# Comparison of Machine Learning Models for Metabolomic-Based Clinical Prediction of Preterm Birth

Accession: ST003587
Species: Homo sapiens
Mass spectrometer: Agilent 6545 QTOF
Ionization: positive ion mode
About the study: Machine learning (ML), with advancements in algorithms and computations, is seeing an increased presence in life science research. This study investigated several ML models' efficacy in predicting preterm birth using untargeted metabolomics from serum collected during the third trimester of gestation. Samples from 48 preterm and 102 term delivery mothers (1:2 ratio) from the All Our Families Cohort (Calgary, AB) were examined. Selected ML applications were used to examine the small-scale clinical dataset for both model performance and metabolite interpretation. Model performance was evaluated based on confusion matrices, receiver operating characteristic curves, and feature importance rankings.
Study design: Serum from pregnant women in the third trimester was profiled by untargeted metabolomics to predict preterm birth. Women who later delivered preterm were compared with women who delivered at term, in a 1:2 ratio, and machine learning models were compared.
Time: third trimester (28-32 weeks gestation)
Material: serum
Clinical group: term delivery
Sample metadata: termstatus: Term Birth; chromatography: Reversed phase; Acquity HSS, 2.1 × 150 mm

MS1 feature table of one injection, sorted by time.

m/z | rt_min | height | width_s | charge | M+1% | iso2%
712.418 | 5.01 | 4.0e2 | 13 | - | - | -
196.094 | 5.01 | 4.0e2 | 6 | - | - | -
372.225 | 5.01 | 3.9e2 | 3 | - | - | -
179.065 | 5.02 | 5.7e2 | 3 | - | - | -
175.073 | 5.02 | 5.2e2 | 4 | - | - | -
106.004 | 5.02 | 2.7e2 | 7 | - | - | -
109.101 | 5.02 | 9.4e2 | 3 | - | - | -
105.033 | 5.02 | 6.3e2 | 4 | - | - | -
100.076 | 5.02 | 2.6e2 | 3 | - | - | -
131.001 | 5.03 | 3.3e2 | 3 | - | - | -
131.929 | 5.03 | 3.2e2 | 4 | - | - | -
712.920 | 5.03 | 3.1e2 | 7 | - | - | -
701.393 | 5.03 | 2.8e2 | 1 | - | - | -
134.117 | 5.03 | 2.7e2 | 3 | - | - | -
817.481 | 5.03 | 6.3e2 | 15 | - | - | -
219.062 | 5.03 | 5.5e2 | 4 | - | - | -
69.495 | 5.03 | 3.6e2 | 10 | - | - | -
237.109 | 5.03 | 3.5e2 | 6 | - | - | -
824.484 | 5.03 | 3.1e2 | 3 | - | - | -
111.080 | 5.04 | 1.0e3 | 4 | - | - | -
235.094 | 5.04 | 6.2e2 | 5 | - | - | -
153.091 | 5.04 | 4.7e2 | 9 | - | - | -
285.130 | 5.04 | 4.6e2 | 5 | - | - | -
361.182 | 5.04 | 4.2e2 | 6 | - | - | -
239.089 | 5.04 | 1.0e3 | 6 | - | - | -
928.048 | 5.04 | 7.7e2 | 12 | - | - | -
501.259 | 5.04 | 3.9e2 | 3 | - | - | -
114.091 | 5.04 | 3.7e2 | 3 | - | - | -
253.140 | 5.04 | 3.1e2 | 6 | - | - | -
872.514 | 5.05 | 8.7e2 | 14 | 2 | 53 | -
816.479 | 5.06 | 1.0e3 | 12 | - | - | -
257.099 | 5.06 | 6.2e2 | 3 | - | - | -
215.127 | 5.06 | 4.9e2 | 2 | - | - | -
247.094 | 5.07 | 9.8e2 | 3 | - | - | -
404.201 | 5.07 | 9.4e2 | 3 | - | - | -
267.119 | 5.07 | 3.6e2 | 7 | - | - | -
219.099 | 5.07 | 2.6e2 | 2 | - | - | -
199.094 | 5.07 | 1.1e3 | 3 | - | - | -
816.980 | 5.07 | 9.4e2 | 12 | - | - | -
523.271 | 5.07 | 4.6e2 | 6 | - | - | -
872.012 | 5.08 | 8.4e2 | 12 | - | - | -
984.581 | 5.08 | 3.3e2 | 5 | - | - | -
249.110 | 5.08 | 6.3e2 | 5 | - | - | -
969.565 | 5.08 | 2.6e2 | 3 | - | - | -
539.303 | 5.09 | 9.2e2 | 3 | - | - | -
983.079 | 5.09 | 5.8e2 | 12 | - | - | -
927.546 | 5.09 | 7.8e2 | 12 | 1 | 81 | -
823.986 | 5.09 | 4.2e2 | 11 | - | - | -
935.054 | 5.09 | 2.7e2 | 3 | - | - | -
335.137 | 5.10 | 8.4e2 | 6 | - | - | -
879.018 | 5.10 | 3.5e2 | 11 | 2 | 115 | -
199.131 | 5.10 | 3.2e2 | 2 | - | - | -
509.292 | 5.10 | 3.0e2 | 3 | - | - | -
984.083 | 5.11 | 4.2e2 | 12 | - | - | -
990.585 | 5.11 | 3.2e2 | 7 | - | - | -
145.070 | 5.11 | 7.1e2 | 5 | - | - | -
768.453 | 5.11 | 3.7e2 | 12 | - | - | -
381.726 | 5.11 | 3.2e2 | 2 | - | - | -
150.089 | 5.11 | 3.0e2 | 4 | - | - | -
384.203 | 5.12 | 1.1e3 | 3 | - | - | -
189.089 | 5.12 | 6.7e2 | 3 | - | - | -
737.431 | 5.12 | 2.7e2 | 8 | - | - | -
267.994 | 5.13 | 7.7e2 | 6 | - | - | -
983.581 | 5.13 | 6.5e2 | 13 | - | - | -
207.063 | 5.13 | 6.6e2 | 3 | - | - | -
287.146 | 5.13 | 4.4e2 | 23 | - | - | -
545.285 | 5.14 | 7.9e2 | 4 | 2 | 44 | -
823.484 | 5.14 | 3.2e2 | 11 | - | - | -
122.964 | 5.16 | 1.2e3 | 275 | - | - | -
426.213 | 5.16 | 7.1e2 | 3 | - | - | -
848.498 | 5.16 | 4.0e2 | 10 | - | - | -
300.216 | 5.16 | 3.5e2 | 2 | - | - | -
934.550 | 5.16 | 2.9e2 | 9 | 2 | 87 | -
109.101 | 5.16 | 4.8e2 | 4 | - | - | -
251.088 | 5.17 | 6.7e2 | 3 | - | - | -
774.454 | 5.17 | 3.8e2 | 10 | - | - | -
943.986 | 5.17 | 2.6e2 | 3 | - | - | -
269.099 | 5.17 | 6.8e2 | 3 | - | - | -
811.476 | 5.18 | 4.0e2 | 9 | - | - | -
313.160 | 5.18 | 3.3e2 | 3 | - | - | -
293.136 | 5.19 | 3.0e2 | 5 | - | - | -
406.216 | 5.19 | 7.8e2 | 3 | - | - | -
123.057 | 5.19 | 4.3e2 | 2 | - | - | -
240.121 | 5.19 | 3.9e2 | 2 | - | - | -
885.520 | 5.19 | 3.6e2 | 14 | - | - | -
583.329 | 5.19 | 3.4e2 | 2 | - | - | -
150.091 | 5.20 | 5.0e2 | 5 | - | - | -
567.297 | 5.20 | 7.3e2 | 5 | 2 | 60 | -
164.105 | 5.20 | 4.3e2 | 2 | - | - | -
239.125 | 5.20 | 2.8e2 | 5 | - | - | -
922.877 | 5.21 | 3.0e2 | 8 | - | - | -
212.063 | 5.22 | 4.6e2 | 3 | - | - | -
263.125 | 5.22 | 3.2e2 | 2 | - | - | -
436.258 | 5.22 | 2.9e2 | 2 | - | - | -
135.044 | 5.23 | 4.0e2 | 3 | - | - | -
448.227 | 5.23 | 3.8e2 | 2 | - | - | -
317.193 | 5.23 | 8.4e2 | 8 | - | - | -
67.996 | 5.23 | 3.2e2 | 6 | - | - | -
291.111 | 5.24 | 7.2e2 | 10 | - | - | -
87.924 | 5.24 | 3.1e2 | 5 | - | - | -
405.208 | 5.24 | 3.1e2 | 6 | - | - | -
131.929 | 5.24 | 3.1e2 | 13 | - | - | -
207.159 | 5.25 | 7.4e2 | 10 | - | - | -
217.107 | 5.25 | 3.2e2 | 3 | - | - | -
720.766 | 5.25 | 1.1e3 | 3 | 2 | 59 | -
123.057 | 5.25 | 5.1e2 | 4 | - | - | -
205.084 | 5.25 | 3.8e2 | 5 | - | - | -
717.758 | 5.26 | 8.6e2 | 4 | 2 | 92 | -
959.564 | 5.26 | 3.0e2 | 10 | - | - | -
130.122 | 5.27 | 1.1e3 | 3 | - | - | -
589.310 | 5.27 | 9.0e2 | 5 | 2 | 61 | -
698.785 | 5.27 | 8.4e2 | 3 | 2 | 76 | -
243.120 | 5.27 | 3.5e2 | 5 | - | - | -
253.140 | 5.27 | 2.9e2 | 2 | - | - | -
943.988 | 5.27 | 2.9e2 | 4 | - | - | -
283.114 | 5.27 | 6.8e2 | 4 | - | - | -
316.172 | 5.27 | 4.0e2 | 5 | - | - | -
90.976 | 5.27 | 2.5e2 | 4 | - | - | -
428.229 | 5.28 | 6.0e2 | 3 | - | - | -
285.130 | 5.28 | 4.7e2 | 13 | - | - | -
222.110 | 5.28 | 2.7e2 | 1 | - | - | -
321.130 | 5.28 | 5.3e2 | 12 | - | - | -
295.151 | 5.28 | 4.0e2 | 11 | - | - | -
208.130 | 5.29 | 9.6e2 | 5 | - | - | -
115.960 | 5.29 | 4.6e2 | 30 | - | - | -
386.240 | 5.29 | 3.2e2 | 4 | - | - | -
297.130 | 5.29 | 9.1e2 | 5 | - | - | -
88.509 | 5.29 | 4.4e2 | 4 | - | - | -
103.955 | 5.29 | 4.3e2 | 48 | - | - | -
231.158 | 5.30 | 1.0e3 | 3 | - | - | -
206.115 | 5.30 | 5.4e2 | 3 | - | - | -
343.172 | 5.30 | 8.9e2 | 7 | - | - | -
144.061 | 5.30 | 3.6e2 | 2 | - | - | -
110.008 | 5.30 | 2.9e2 | 4 | - | - | -
608.848 | 5.30 | 2.8e2 | 2 | - | - | -
611.323 | 5.31 | 9.7e2 | 4 | 2 | 62 | -
329.156 | 5.31 | 9.5e2 | 6 | - | - | -
261.110 | 5.31 | 6.8e2 | 3 | - | - | -
996.587 | 5.32 | 3.6e2 | 7 | - | - | -
134.118 | 5.32 | 2.7e2 | 3 | - | - | -
91.504 | 5.33 | 6.1e2 | 6 | - | - | -
450.242 | 5.33 | 4.7e2 | 3 | - | - | -
253.105 | 5.33 | 3.0e2 | 5 | - | - | -
479.281 | 5.34 | 8.1e2 | 7 | - | - | -
245.114 | 5.34 | 4.2e2 | 2 | - | - | -
223.094 | 5.35 | 6.5e2 | 8 | - | - | -
633.336 | 5.36 | 8.7e2 | 4 | 2 | 55 | -
267.156 | 5.36 | 3.4e2 | 2 | - | - | -
122.096 | 5.36 | 3.0e2 | 3 | - | - | -
325.125 | 5.37 | 5.7e2 | 4 | - | - | -
281.135 | 5.38 | 3.1e2 | 2 | - | - | -
291.120 | 5.39 | 3.2e2 | 5 | - | - | -
67.996 | 5.39 | 3.3e2 | 3 | - | - | -
218.211 | 5.40 | 1.0e3 | 3 | - | - | -
215.065 | 5.40 | 6.4e2 | 9 | - | - | -
110.008 | 5.40 | 2.9e2 | 4 | - | - | -
91.007 | 5.40 | 3.7e2 | 5 | - | - | -
331.172 | 5.40 | 3.2e2 | 3 | - | - | -
285.130 | 5.41 | 7.3e2 | 5 | - | - | -
272.185 | 5.41 | 5.2e2 | 4 | - | - | -
655.851 | 5.41 | 5.0e2 | 4 | - | - | -
223.130 | 5.41 | 4.7e2 | 4 | - | - | -
472.256 | 5.41 | 3.6e2 | 2 | - | - | -
289.143 | 5.41 | 3.5e2 | 3 | - | - | -
207.099 | 5.41 | 9.9e2 | 4 | - | - | -
311.145 | 5.41 | 3.3e2 | 3 | - | - | -
362.223 | 5.41 | 3.1e2 | 2 | - | - | -
197.117 | 5.42 | 6.1e2 | 3 | - | - | -
211.094 | 5.42 | 4.2e2 | 4 | - | - | -
655.349 | 5.43 | 7.4e2 | 5 | - | - | -
619.749 | 5.43 | 4.0e2 | 2 | - | - | -
197.078 | 5.43 | 5.3e2 | 2 | - | - | -
638.723 | 5.43 | 4.2e2 | 3 | - | - | -
239.089 | 5.44 | 2.7e2 | 4 | - | - | -
237.109 | 5.44 | 8.5e2 | 4 | - | - | -
281.135 | 5.44 | 3.2e2 | 5 | - | - | -
209.114 | 5.45 | 7.4e2 | 4 | - | - | -
247.086 | 5.45 | 5.3e2 | 3 | - | - | -
194.087 | 5.45 | 4.4e2 | 10 | - | - | -
107.070 | 5.45 | 4.3e2 | 4 | - | - | -
115.960 | 5.45 | 4.0e2 | 14 | - | - | -
101.043 | 5.45 | 3.6e2 | 2 | - | - | -
943.987 | 5.45 | 3.0e2 | 14 | - | - | -
459.240 | 5.45 | 2.9e2 | 5 | - | - | -
425.300 | 5.46 | 7.0e2 | 3 | - | - | -
677.362 | 5.46 | 5.5e2 | 6 | 2 | 59 | -
523.307 | 5.46 | 5.0e2 | 7 | - | - | -
239.125 | 5.47 | 3.0e2 | 2 | - | - | -
223.169 | 5.48 | 5.6e2 | 3 | - | - | -
241.104 | 5.48 | 3.7e2 | 5 | - | - | -
110.008 | 5.48 | 2.5e2 | 4 | - | - | -
279.120 | 5.48 | 9.4e2 | 9 | - | - | -
182.190 | 5.48 | 4.2e2 | 3 | - | - | -
287.146 | 5.50 | 7.2e2 | 4 | - | - | -
221.115 | 5.50 | 4.4e2 | 14 | - | - | -
273.169 | 5.50 | 1.0e3 | 4 | - | - | -
343.172 | 5.50 | 6.7e2 | 4 | - | - | -
191.068 | 5.50 | 5.5e2 | 4 | - | - | -
699.376 | 5.50 | 3.7e2 | 3 | - | - | -
233.076 | 5.51 | 9.0e2 | 3 | - | - | -
